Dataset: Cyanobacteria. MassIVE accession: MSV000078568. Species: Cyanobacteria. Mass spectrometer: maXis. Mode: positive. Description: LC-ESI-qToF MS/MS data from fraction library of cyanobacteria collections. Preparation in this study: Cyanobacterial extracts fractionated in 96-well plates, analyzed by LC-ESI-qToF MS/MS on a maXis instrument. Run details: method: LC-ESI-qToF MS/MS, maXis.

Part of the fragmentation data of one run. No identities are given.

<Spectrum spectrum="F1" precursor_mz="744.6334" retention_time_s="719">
<moz>742.5264 688.4734 687.4815 685.5275 684.5177 635.3810 627.4599 576.3587 575.3540 572.3886 515.3334 469.9377 463.2352 460.2720 430.9142 308.1469 305.1690 270.1022 269.1014 252.0945 251.0921 233.0793 226.9553 223.0965 205.0861 189.0903 187.0745 122.0901</moz>
<int>19 16 31 8 13 16 9 11 40 22 19 9 9 9 9 15 7 9 27 16 100 26 10 13 20 7 10 8</int>
</Spectrum>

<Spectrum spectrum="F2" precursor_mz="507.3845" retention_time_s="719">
<moz>505.5196 505.3896 505.3004 504.7890 504.5115 475.2843 469.3250 464.5183 441.2990 438.2502 437.2441 389.1671 371.1612 350.8694 342.1209 300.9939 289.1780 271.1616 246.1060 245.9749 239.0556 232.9178 220.1163 219.0666 198.9862 158.9665 155.1462 142.0603</moz>
<int>82 35 100 33 30 30 45 56 54 67 62 33 56 34 32 31 32 40 36 33 32 31 38 37 41 36 33 33</int>
</Spectrum>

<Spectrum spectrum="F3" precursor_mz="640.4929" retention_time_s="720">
<moz>638.6722 638.5311 638.4369 637.5568 637.4443 637.3947 477.3297 468.3215 459.0110 453.3198 439.1430 437.8846 437.1758 401.9294 300.9628 284.2622 283.2646 267.2341 243.9444 231.0993 226.9490 197.9714 185.1151 163.0721 158.9628 152.0488 130.1654 122.0967</moz>
<int>39 28 32 30 34 37 29 36 30 32 29 31 29 42 38 32 100 31 36 33 76 30 28 29 45 36 31 33</int>
</Spectrum>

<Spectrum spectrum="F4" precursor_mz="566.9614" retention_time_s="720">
<moz>565.3657 564.6049 564.4474 564.4095 563.6062 563.3987 534.3349 532.8549 522.5020 520.5789 499.3802 498.9033 432.1652 431.9180 430.9160 427.8574 366.9268 362.9272 294.9376 282.3149 265.9603 258.1048 227.9552 226.9518 158.9642 128.9536 112.1222 90.9746</moz>
<int>22 11 8 8 10 8 8 8 14 15 8 10 9 15 34 9 9 100 36 15 15 9 12 75 32 8 8 16</int>
</Spectrum>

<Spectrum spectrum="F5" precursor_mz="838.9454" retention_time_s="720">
<moz>836.5537 835.5820 771.6437 770.8501 755.7563 728.0135 707.8181 702.8621 699.8018 634.8748 617.3702 567.8880 566.8902 537.9106 506.9323 494.5611 459.8935 430.9134 418.3333 364.9247 362.9287 332.8469 294.9406 292.9608 265.9625 226.9521 209.0407 158.9626</moz>
<int>12 9 13 13 8 8 8 41 10 8 10 10 25 12 8 8 8 52 9 13 55 8 8 8 8 100 9 11</int>
</Spectrum>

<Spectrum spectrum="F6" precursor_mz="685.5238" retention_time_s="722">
<moz>683.4350 682.6139 682.1571 634.8660 613.3572 583.3137 497.2906 413.2332 386.2422 379.9321 376.3246 362.9229 359.0265 349.2013 347.1815 345.1933 341.0137 319.2233 315.1762 261.1117 252.2780 241.1026 233.1150 226.9855 225.0709 215.0997 158.9679 129.9815</moz>
<int>100 8 7 8 6 6 6 7 6 7 7 10 7 7 6 6 6 6 6 8 6 8 6 6 7 9 10 7</int>
</Spectrum>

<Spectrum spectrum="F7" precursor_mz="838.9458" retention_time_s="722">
<moz>835.5485 772.4663 730.4883 706.6268 704.8777 702.8618 687.4736 686.4410 657.8424 634.8813 566.8936 500.8976 430.9173 363.9379 362.9244 298.9190 294.9459 292.1941 291.9012 265.9603 259.0900 251.1131 227.9643 226.9510 173.0779 159.9690 158.9659 107.0688</moz>
<int>12 8 8 9 8 53 9 9 9 27 43 8 13 8 26 9 10 8 10 12 8 8 18 100 12 17 8 8</int>
</Spectrum>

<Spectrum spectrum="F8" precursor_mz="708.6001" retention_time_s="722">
<moz>708.6059 706.5067 665.4542 664.4505 663.5401 663.4509 660.4785 608.3817 607.3917 566.8977 552.3254 551.3251 547.2402 496.2716 495.2664 456.8574 441.2007 439.2050 432.9184 430.9041 398.8434 354.7787 271.9122 271.0434 268.9541 243.9384 237.1395 226.9498</moz>
<int>10 21 10 36 10 92 9 32 23 13 23 67 9 25 100 11 9 16 9 10 9 12 9 9 9 9 10 40</int>
</Spectrum>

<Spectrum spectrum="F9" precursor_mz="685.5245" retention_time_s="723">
<moz>683.4315 682.6531 682.5986 663.8741 658.3403 624.9536 620.8366 614.3488 584.3289 467.3328 442.8704 431.0950 430.9192 411.1007 401.9375 379.9118 362.9196 359.0457 341.0067 320.2271 299.1877 294.9420 276.9394 247.0862 227.1512 226.9530 226.0723</moz>
<int>100 7 5 5 5 5 6 5 5 12 5 5 7 5 5 5 7 5 6 5 6 5 5 5 5 15 5</int>
</Spectrum>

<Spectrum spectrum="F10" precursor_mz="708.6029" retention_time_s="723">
<moz>706.4963 705.9884 672.4172 666.4639 665.4560 664.4573 663.4547 661.2670 639.4631 608.3926 607.3915 553.3345 552.3311 551.3290 497.2673 496.2695 495.2667 440.2066 439.2076 383.1379 307.1144 226.9510 175.1493 158.9615</moz>
<int>5 5 4 8 4 29 68 4 4 16 21 10 19 49 5 40 100 11 25 7 4 6 4 6</int>
</Spectrum>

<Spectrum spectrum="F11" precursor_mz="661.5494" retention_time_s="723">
<moz>659.3806 658.3607 607.3923 602.4518 596.8531 593.3775 552.3300 551.3370 550.3422 549.3389 525.3003 496.2693 495.2682 489.3233 440.2071 439.2041 437.2158 419.1975 362.9304 353.9026 306.1771 237.1520 226.9533 226.0784 225.0769 189.1437 179.0712 158.9640</moz>
<int>23 25 42 21 19 21 25 23 28 100 20 35 66 29 40 47 61 26 31 24 21 22 21 36 69 22 27 22</int>
</Spectrum>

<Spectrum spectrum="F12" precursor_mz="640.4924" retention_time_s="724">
<moz>638.5220 637.8835 637.4482 616.9260 593.5714 569.3131 563.3754 553.3109 513.0531 497.2930 488.7747 484.1884 432.9147 401.9378 355.2271 322.9175 311.2928 283.2629 282.3130 277.1546 228.9593 225.0750 214.1176 212.0582 207.0663 175.0650 158.9665 122.0967</moz>
<int>44 48 47 45 46 94 52 57 48 50 46 50 60 43 44 45 91 56 44 48 43 78 43 44 47 47 50 100</int>
</Spectrum>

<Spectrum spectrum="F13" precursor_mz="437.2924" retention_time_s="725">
<moz>435.3189 435.2881 435.2506 435.2156 435.1372 434.2931 421.2647 394.9823 378.3694 373.2649 369.3665 368.7052 361.2589 348.2613 333.3300 319.2198 315.1657 305.2340 302.9686 284.2989 248.8197 235.1733 234.9933 221.9651 180.1457 134.9996</moz>
<int>59 100 52 45 44 100 59 66 75 52 69 78 47 58 66 55 56 66 55 84 88 67 66 59 66 58</int>
</Spectrum>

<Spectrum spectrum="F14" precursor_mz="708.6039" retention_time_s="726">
<moz>665.4570 664.4565 663.4541 608.3932 607.3907 553.3343 552.3312 551.3271 497.2677 496.2696 495.2663 440.2079 439.2037 383.1379</moz>
<int>10 30 78 9 15 4 23 60 7 27 100 5 30 6</int>
</Spectrum>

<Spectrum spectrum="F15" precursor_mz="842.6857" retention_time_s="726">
<moz>842.6913 839.5608 783.5583 782.5475 772.4886 707.6452 706.6259 685.4302 670.4265 634.8688 558.3060 498.8978 430.9112 369.2016 362.9198 347.1650 346.1623 318.1706 317.1784 300.1624 228.9581 227.9554 226.9503 178.1607 177.1550 177.0898 158.9677 129.9904</moz>
<int>14 22 15 29 17 14 18 15 21 26 15 23 33 17 29 14 30 16 14 17 16 18 100 14 17 15 20 14</int>
</Spectrum>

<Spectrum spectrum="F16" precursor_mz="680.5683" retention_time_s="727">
<moz>666.4630 665.4607 664.4541 663.4512 650.4572 613.3368 609.4041 608.4033 607.3866 553.3354 552.3293 551.3276 521.9511 515.8863 514.0124 497.2753 496.2685 495.2644 441.2114 440.2097 439.2025 383.1342 355.0781 311.2861 265.9589 257.1077 226.9488 158.9637</moz>
<int>6 12 69 100 5 4 5 5 16 5 13 32 4 5 4 9 31 84 7 9 22 4 4 5 4 4 4 11</int>
</Spectrum>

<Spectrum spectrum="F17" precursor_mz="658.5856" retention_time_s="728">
<moz>656.4833 655.3771 607.3898 602.4431 601.4448 550.3419 549.3384 548.3840 547.3777 546.3773 544.3622 495.2672 490.3213 489.3199 467.3326 439.2018 437.2121 432.2390 383.1431 377.1931 355.2139 226.0809 225.0775 207.0643 189.0555 179.0713 161.0590 133.0649</moz>
<int>22 9 12 20 56 11 30 8 6 23 16 18 9 47 7 14 13 8 7 22 9 9 100 31 10 21 19 10</int>
</Spectrum>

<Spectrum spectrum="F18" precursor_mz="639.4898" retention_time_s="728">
<moz>594.2834 570.3625 570.3108 569.3102 566.8994 468.3597 467.3654 430.9067 363.9271 362.9200 357.2415 355.2088 312.2931 311.2917 300.9644 283.2599 282.1418 243.0907 226.9510 225.0751 207.0710 200.9500 179.8332 179.0735 158.9679 151.0771 149.0165 122.0981</moz>
<int>34 35 30 45 36 30 35 36 33 31 33 67 29 57 29 69 29 34 73 100 36 33 33 38 41 36 30 37</int>
</Spectrum>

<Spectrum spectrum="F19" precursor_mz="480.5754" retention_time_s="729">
<moz>478.5278 478.3097 477.5215 477.3161 443.3357 441.3002 438.2557 419.2769 419.1485 413.2744 412.4092 393.1935 352.3660 342.2848 315.1599 284.2867 257.2715 256.2659 254.9720 241.2730 232.1325 229.0742 228.2648 228.2386 188.1108 175.9615 158.9667 115.0938</moz>
<int>32 30 32 35 32 100 39 33 41 48 33 41 34 47 43 38 32 92 36 30 34 30 34 39 36 33 34 30</int>
</Spectrum>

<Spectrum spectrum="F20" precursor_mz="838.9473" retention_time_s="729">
<moz>783.5650 782.5549 771.4783 770.8649 731.4489 730.4374 722.5336 707.6659 706.6317 703.8713 702.8597 685.4507 670.4199 635.8770 634.8713 566.8906 498.9137 430.9160 365.1915 364.1742 362.9272 346.1669 255.1309 226.9535 177.1407 174.0801 173.0793 158.9675</moz>
<int>19 24 14 12 11 10 12 12 20 12 24 11 9 9 16 26 11 14 9 10 21 40 13 67 12 11 100 12</int>
</Spectrum>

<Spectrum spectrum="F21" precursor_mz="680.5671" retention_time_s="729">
<moz>678.4758 678.4628 678.4371 677.4487 665.5063 665.4559 664.4622 663.4554 639.5033 613.3406 608.3973 607.3959 597.3252 552.3296 551.3279 498.3056 497.2775 496.2723 495.2673 467.3362 440.2071 439.2043 384.1514 383.1358 363.1725 355.2156 226.9502 225.0867</moz>
<int>11 9 17 18 9 16 64 100 6 8 8 14 8 18 57 7 13 40 93 9 13 31 7 9 9 8 8 7</int>
</Spectrum>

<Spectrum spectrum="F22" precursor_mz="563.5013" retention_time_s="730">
<moz>561.4976 561.3957 561.3165 560.5173 529.8276 529.3037 521.2438 516.3194 508.3275 485.3015 478.1609 471.3281 457.2740 451.3050 430.9136 425.1378 363.9244 362.9254 357.1451 327.2012 294.9409 294.1806 282.3118 226.9513 182.0794 158.9633 142.1577 59.9961</moz>
<int>9 33 16 10 9 9 10 9 9 9 9 8 8 10 40 8 16 52 8 8 21 10 9 100 8 51 8 9</int>
</Spectrum>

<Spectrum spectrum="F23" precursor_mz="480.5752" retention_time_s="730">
<moz>478.3611 477.0998 443.9979 442.3057 441.2930 435.3653 429.4196 362.1974 343.2173 343.1378 338.3445 284.2926 271.1651 269.8887 257.2660 256.2662 229.2323 228.2316 227.2648 226.9559 216.2164 194.9621 184.0528 177.0851 170.9676 158.9656 120.9868 116.1122</moz>
<int>30 36 31 72 72 29 42 30 33 40 30 30 33 31 61 100 55 33 33 32 29 31 38 42 35 36 33 44</int>
</Spectrum>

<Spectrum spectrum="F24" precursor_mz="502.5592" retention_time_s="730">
<moz>500.5238 500.4311 500.2798 461.3549 459.3269 459.2097 458.9816 458.9475 457.2735 441.3060 437.2377 433.2370 432.9357 430.1745 401.2161 391.2822 377.1016 333.1126 320.8668 315.2263 301.1219 299.3704 265.9604 232.9848 228.9570 226.9488 210.1127 129.9885</moz>
<int>46 31 31 31 31 38 39 45 30 41 100 29 28 40 32 31 36 36 31 29 29 29 31 28 52 59 39 29</int>
</Spectrum>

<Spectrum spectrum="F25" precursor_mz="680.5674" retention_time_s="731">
<moz>678.4670 677.8096 677.4533 676.6244 665.4431 664.4594 663.4551 650.9210 636.3572 613.3290 608.3917 607.4053 579.4648 557.6426 552.3364 551.3331 496.2706 495.2653 468.3650 439.2086 383.1361 362.9261 282.1327 225.0733 207.0629 151.0837 147.0847 116.0479</moz>
<int>13 19 16 18 13 35 63 10 10 12 11 16 11 11 12 37 12 100 10 55 15 10 11 16 15 11 10 10</int>
</Spectrum>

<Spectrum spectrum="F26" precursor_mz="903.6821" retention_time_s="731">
<moz>815.4285 780.7911 770.8500 702.8661 634.8762 571.4097 570.7587 566.9003 551.2657 548.4149 528.9313 502.8778 479.1099 388.8574 362.9265 328.2206 309.7111 309.2945 295.0378 294.9442 293.8906 283.2635 256.9745 245.0992 241.1784 226.9543 173.1563 158.9653</moz>
<int>10 11 22 18 43 13 10 12 10 11 14 10 10 9 48 11 11 12 10 9 11 16 12 25 12 100 11 21</int>
</Spectrum>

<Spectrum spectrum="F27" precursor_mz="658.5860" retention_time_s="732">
<moz>656.4853 656.3820 602.4486 601.4481 579.4532 551.3370 550.3422 549.3380 548.3931 547.3773 546.3766 495.2632 490.3215 489.3203 467.3371 437.2157 435.2486 434.2540 377.1916 243.0838 226.9569 226.0855 225.0750 208.0667 207.0659 189.0519 179.0702 161.0593</moz>
<int>21 8 16 23 8 6 9 22 8 15 27 6 10 32 13 11 6 17 26 7 8 11 100 7 39 10 20 9</int>
</Spectrum>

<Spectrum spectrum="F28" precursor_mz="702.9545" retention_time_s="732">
<moz>701.4038 699.6017 685.4305 663.4547 657.3632 639.4103 634.8798 572.9417 566.8932 551.3265 525.2988 514.0043 498.8979 495.2689 431.9228 430.9709 430.9128 402.9433 400.0765 362.9235 295.1435 294.9382 271.1190 226.9514 198.9833 161.0026 159.9751 158.9639</moz>
<int>19 9 12 22 8 10 15 8 18 14 9 10 25 18 12 9 100 9 9 33 8 9 9 69 9 9 10 33</int>
</Spectrum>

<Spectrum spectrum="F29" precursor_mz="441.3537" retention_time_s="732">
<moz>439.5107 439.2498 438.4926 438.2373 414.2777 399.2411 380.9518 379.9427 377.0200 373.1778 371.1599 338.3661 244.1215 231.0750 217.1036 214.1204 175.1176 136.1233</moz>
<int>31 41 52 100 31 30 30 27 36 32 49 37 39 33 27 33 27 31</int>
</Spectrum>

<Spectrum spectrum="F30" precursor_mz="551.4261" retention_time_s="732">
<moz>551.4200 549.3933 549.3312 549.1965 548.6032 510.3953 508.5063 482.2810 481.8223 481.2671 419.2213 415.1206 398.4583 350.9477 287.1411 283.1594 257.8745 255.2991 235.7322 227.2045 226.9570 214.9657 213.0096 200.9530 171.0886 169.0877 167.0678 123.1146</moz>
<int>48 31 55 30 32 31 35 53 34 100 50 30 35 30 33 34 37 38 32 31 70 38 32 33 39 35 38 33</int>
</Spectrum>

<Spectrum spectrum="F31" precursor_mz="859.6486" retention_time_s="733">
<moz>855.1811 752.5656 658.4932 635.8796 628.0961 596.3863 583.8917 582.8096 536.0293 532.9012 498.9054 474.9481 447.9144 441.3056 430.9125 427.2611 398.8278 363.9232 339.9932 335.3130 316.1946 267.0812 227.9610 226.9508 217.1024 174.0869 158.9611 150.1318</moz>
<int>55 38 38 37 37 44 79 38 39 38 53 38 40 52 59 50 37 38 44 40 38 43 42 100 59 44 49 47</int>
</Spectrum>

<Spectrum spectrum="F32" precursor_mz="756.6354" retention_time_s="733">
<moz>728.0045 697.5197 696.5147 693.4801 685.4358 647.4409 645.4088 644.4136 585.3958 584.3937 532.2986 488.7885 473.2637 472.2665 389.8550 360.1425 321.1497 320.1500 302.8684 302.1382 292.1530 284.1342 275.1440 274.1472 257.1391 256.1333 246.1539 158.9628</moz>
<int>8 37 37 10 11 8 11 25 16 55 18 8 12 18 8 10 22 100 8 13 11 27 9 18 12 32 10 8</int>
</Spectrum>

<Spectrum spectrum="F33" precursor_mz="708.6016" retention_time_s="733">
<moz>706.6277 702.8649 676.5161 665.4512 664.4576 663.4506 642.4105 639.4099 607.3959 606.8416 554.3586 553.3286 552.3357 551.3285 496.2654 495.3702 495.2694 440.2073 439.2044 362.9289 337.1903 315.1629 266.9711 256.9619 229.1557 226.9524 225.0769 160.9701</moz>
<int>100 10 11 12 25 77 13 12 23 12 11 12 25 55 22 11 100 13 40 19 14 13 10 12 10 43 12 11</int>
</Spectrum>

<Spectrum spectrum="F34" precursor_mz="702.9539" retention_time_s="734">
<moz>701.3905 699.6233 699.4672 698.6851 669.4603 635.9009 601.5104 567.8968 566.8934 553.8668 551.3260 498.9003 495.2737 431.9202 430.9637 430.9142 426.1973 362.9271 282.1281 265.9674 264.1242 236.1330 235.1373 227.0010 226.9526 158.9645 153.0518 129.9886</moz>
<int>18 14 9 7 7 7 8 7 16 7 12 22 7 11 7 100 8 33 8 8 7 7 8 8 64 30 7 11</int>
</Spectrum>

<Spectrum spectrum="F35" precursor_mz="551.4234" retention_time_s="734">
<moz>549.8841 548.5992 548.5411 521.5757 518.3427 510.3891 509.3730 508.5656 492.5571 482.2523 481.3506 481.2615 469.2312 467.1823 464.5190 449.4529 441.2834 407.2212 347.1490 339.6783 339.3777 298.3423 265.9664 226.9511 200.0968 177.0216 140.0824 129.9931</moz>
<int>47 49 44 48 46 46 72 46 48 44 46 100 52 42 69 57 44 45 55 63 43 42 64 56 54 48 44 59</int>
</Spectrum>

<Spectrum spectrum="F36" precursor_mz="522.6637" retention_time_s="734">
<moz>520.5808 519.5632 519.2400 490.3118 484.3641 481.5179 481.3484 480.5117 467.2678 455.3132 453.2110 426.1890 388.8596 380.4245 351.0750 331.8719 315.1628 296.3417 284.2975 282.3301 270.3126 270.2814 255.1533 248.9647 216.9222 177.1143 87.9422 74.9248</moz>
<int>71 23 18 23 31 27 29 100 20 32 16 17 20 19 16 22 19 20 18 18 84 19 19 18 20 18 20 20</int>
</Spectrum>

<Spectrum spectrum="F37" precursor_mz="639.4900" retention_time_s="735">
<moz>637.4902 637.4191 637.3810 636.3940 595.4692 569.3121 568.3841 566.8860 537.9253 454.1773 430.9201 371.1669 363.9323 362.9264 311.2979 300.9667 283.2668 271.1653 265.9685 250.1589 226.9553 225.0740 215.1032 213.0100 207.0694 184.1150 162.1309 122.0962</moz>
<int>35 50 42 76 37 88 39 36 35 43 45 44 63 37 41 38 62 38 43 42 100 41 50 43 50 38 41 68</int>
</Spectrum>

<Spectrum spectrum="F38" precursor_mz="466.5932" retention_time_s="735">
<moz>464.7892 464.5069 464.3098 464.2736 463.7825 463.2757 421.2452 419.3361 411.2666 409.2354 400.2603 394.2084 384.8929 379.1293 375.1992 362.9175 345.1905 333.9522 294.9423 265.9642 262.9548 243.9431 243.1219 242.2512 226.9532 172.1185 129.9918 128.0719</moz>
<int>28 49 51 64 100 69 30 30 36 41 27 28 29 37 28 28 28 59 33 30 36 30 32 30 61 33 48 32</int>
</Spectrum>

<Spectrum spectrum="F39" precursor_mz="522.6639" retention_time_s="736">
<moz>520.5811 520.3565 520.3140 519.3400 518.5208 506.5606 504.2836 483.3604 480.5137 465.4062 456.8688 455.3154 436.5030 429.7323 399.1813 388.8505 271.3155 270.3141 270.2816 268.3102 265.1530 243.9451 226.9479 216.9306 185.8928 184.8842 139.1252 79.0129</moz>
<int>56 27 20 28 19 18 18 19 100 18 23 19 18 21 20 19 51 43 21 26 20 18 20 27 18 20 23 23</int>
</Spectrum>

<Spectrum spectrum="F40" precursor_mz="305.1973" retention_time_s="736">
<moz>303.1785 303.1416 267.1591 236.1692 231.0840 74.9229</moz>
<int>29 100 43 30 30 29</int>
</Spectrum>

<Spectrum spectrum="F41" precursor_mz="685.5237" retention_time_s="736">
<moz>683.4357 683.2924 682.5767 681.5112 667.6602 666.6437 634.8863 626.0728 618.4140 618.1617 614.3779 600.3042 557.2868 452.4817 441.2928 424.4113 337.2230 300.2880 282.2811 265.2758 264.2634 227.9579 226.9535 207.0747 189.1326 175.9612 158.9631 59.9544</moz>
<int>100 10 6 6 8 7 6 8 6 7 6 6 9 6 7 7 7 9 18 6 20 7 26 7 8 7 15 9</int>
</Spectrum>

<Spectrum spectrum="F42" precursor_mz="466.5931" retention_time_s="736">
<moz>464.7694 464.4168 464.3024 463.7834 463.2859 433.2456 400.1201 399.3165 399.2092 397.1617 329.1689 311.0462 307.2258 293.1776 285.6963 283.1761 265.9641 260.8675 259.9876 257.2708 245.1111 243.9443 228.9504 226.9484 225.0739 171.0078 158.9623 116.0520</moz>
<int>45 37 38 84 49 51 40 44 58 49 43 52 40 48 40 49 100 43 37 45 43 47 48 55 39 36 48 46</int>
</Spectrum>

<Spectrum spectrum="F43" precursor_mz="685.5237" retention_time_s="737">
<moz>683.6605 683.4337 670.3748 667.6473 648.6378 643.8117 612.5340 537.9009 515.8869 497.2614 467.3226 447.8995 430.9169 417.9102 415.9356 412.8935 335.2171 329.3385 303.1031 287.1645 283.2795 282.2791 257.1112 238.9570 226.9538 175.9479 158.9693 129.9860</moz>
<int>7 100 7 8 9 8 8 7 7 7 8 13 8 7 8 7 8 7 7 9 7 10 9 8 23 7 7 8</int>
</Spectrum>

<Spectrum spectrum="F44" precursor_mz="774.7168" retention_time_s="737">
<moz>772.6406 772.4872 771.6503 771.4893 728.6000 708.6347 707.6274 707.0242 706.6293 634.8733 608.8858 566.8876 498.9005 494.5584 441.2592 433.9250 430.9114 362.9260 359.1773 321.1567 265.9623 226.9507 201.9527 158.9889 158.9647 147.0675 130.1676 129.9951</moz>
<int>11 45 16 76 10 13 56 8 100 11 8 9 9 8 8 8 17 14 8 10 13 47 8 10 25 9 7 9</int>
</Spectrum>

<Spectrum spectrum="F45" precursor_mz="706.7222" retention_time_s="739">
<moz>706.7224 704.8999 703.5024 702.8621 697.4706 673.3879 669.9739 664.4571 663.4504 601.4707 566.8837 552.3308 551.3286 537.2466 507.9550 496.2589 495.2705 441.2139 431.9198 430.9138 406.9076 402.9356 362.9255 303.1971 227.9505 226.9532 158.9660 122.0967</moz>
<int>32 20 27 20 20 21 21 26 30 24 26 46 26 20 21 25 76 21 31 33 21 23 50 20 23 100 39 21</int>
</Spectrum>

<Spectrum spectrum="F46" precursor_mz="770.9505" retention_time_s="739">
<moz>768.5274 728.6146 707.6332 706.6322 702.8586 634.8727 600.8560 566.8886 537.9156 521.4667 498.9007 495.2984 442.2720 433.3911 430.9151 389.2694 373.1204 372.1717 363.9321 362.9219 245.0709 242.9231 226.9530 224.1110 165.1292 158.9649 123.0992 108.0813</moz>
<int>9 13 43 91 17 22 9 43 11 10 45 9 9 10 51 9 10 11 18 14 9 10 100 10 11 35 9 11</int>
</Spectrum>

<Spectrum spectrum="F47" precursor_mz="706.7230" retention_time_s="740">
<moz>704.8038 703.5013 665.4599 664.4647 663.4518 640.4167 639.4006 634.8740 607.3959 569.3234 566.8922 551.3209 505.8943 498.9131 496.2699 495.2652 469.9133 439.2058 430.9147 401.9300 362.9280 294.9405 287.3235 265.9595 226.9507 196.1419 159.9692 158.9638</moz>
<int>14 15 24 25 34 13 26 13 17 14 42 23 17 34 25 20 18 23 75 17 32 18 14 19 100 17 13 32</int>
</Spectrum>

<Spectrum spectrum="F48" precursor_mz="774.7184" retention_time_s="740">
<moz>772.6534 772.4900 771.6390 771.4851 709.6348 708.6317 707.6358 706.6318 642.0822 636.8692 634.8979 566.8899 499.9015 469.9208 439.1475 430.9167 380.1991 362.9261 294.9414 291.2256 269.0949 240.9702 227.9823 227.9522 226.9512 171.0601 168.0880 158.9676</moz>
<int>12 37 17 66 11 19 46 100 10 9 9 9 10 10 9 25 8 16 12 9 9 10 10 8 40 10 8 13</int>
</Spectrum>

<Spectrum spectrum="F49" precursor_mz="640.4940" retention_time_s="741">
<moz>638.6570 638.5709 638.4452 638.2225 637.9794 637.5396 592.3168 573.3101 571.2003 520.6033 511.3961 473.1182 471.3237 460.8720 441.2391 440.8630 409.2945 401.9432 355.2179 317.1404 235.1767 226.9504 209.1447 177.0999 160.9725 158.9742 145.9574 122.0946</moz>
<int>62 51 76 51 53 49 49 81 62 49 54 50 56 49 50 50 48 69 50 52 53 87 56 100 48 49 50 59</int>
</Spectrum>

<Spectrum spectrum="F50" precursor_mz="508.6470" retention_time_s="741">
<moz>506.5437 505.5184 479.2536 467.3406 466.4998 464.2657 463.4043 462.9247 460.2101 455.5350 447.7752 441.3006 439.1475 438.2503 437.2303 386.2446 382.2038 375.9664 347.2340 318.1795 310.9659 289.1309 265.9640 254.2925 232.1351 226.9504 208.7851 158.9610</moz>
<int>59 83 51 64 53 56 50 50 53 62 50 95 62 70 60 59 78 64 79 74 55 68 83 73 54 100 58 82</int>
</Spectrum>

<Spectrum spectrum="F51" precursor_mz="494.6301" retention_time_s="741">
<moz>492.7974 491.5405 474.9975 457.1196 456.3073 455.3110 450.3871 411.8307 393.3111 378.1022 363.7851 362.9292 357.1607 309.1819 306.1628 301.0005 294.9415 291.2420 271.3317 270.3297 268.2920 256.2599 245.1203 242.2848 226.9518 226.2575 178.8074 158.9660</moz>
<int>10 8 9 9 8 10 9 8 10 8 9 40 9 8 9 10 8 9 10 9 16 9 10 8 100 9 8 13</int>
</Spectrum>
